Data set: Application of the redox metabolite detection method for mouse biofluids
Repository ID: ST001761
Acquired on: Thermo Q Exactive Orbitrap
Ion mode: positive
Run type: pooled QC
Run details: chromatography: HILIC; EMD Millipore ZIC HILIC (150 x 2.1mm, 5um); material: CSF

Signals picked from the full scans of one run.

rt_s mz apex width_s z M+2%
207 466.907 1.0e6 19 1 19
207 873.920 2.4e5 15 1 31
207 187.071 2.2e5 19 - -
207 532.014 1.4e5 16 1 -
209 300.091 2.5e5 13 - -
209 868.886 1.3e5 9 1 -
210 448.976 5.6e5 24 - -
210 354.156 1.2e5 12 - -
213 450.932 5.5e6 16 1 12
213 846.903 5.3e5 12 1 28
213 121.039 5.0e5 19 - -
213 392.118 2.5e5 19 1 -
215 445.977 2.9e7 24 1 13
215 139.050 3.6e5 19 - -
215 410.940 3.4e5 21 1 14
215 272.060 2.0e5 13 - -
215 449.967 1.4e5 24 1 -
215 489.397 1.4e5 154 - -
215 347.060 1.2e5 19 - -
216 239.175 1.6e6 21 1 -
216 113.071 1.2e6 6 - -
216 188.055 1.6e5 16 - -
217 185.092 8.0e6 19 1 1
217 74.096 6.3e6 22 - -
222 167.081 5.3e5 21 1 -
222 149.071 1.9e5 22 - -
228 95.060 1.2e5 16 - -
229 113.071 3.2e6 16 1 -
229 127.086 8.5e5 16 1 -
234 150.112 4.2e5 19 1 -
234 413.982 2.8e5 31 - -
234 118.122 2.5e5 19 - -
241 213.087 1.3e5 32 - -
242 414.005 5.8e7 28 1 8
242 257.076 5.9e6 26 1 1
242 74.096 4.2e6 13 - -
242 809.977 1.5e6 25 1 24
242 442.036 1.4e6 28 1 -
242 378.968 5.3e5 28 1 -
242 491.982 2.2e5 47 1 -
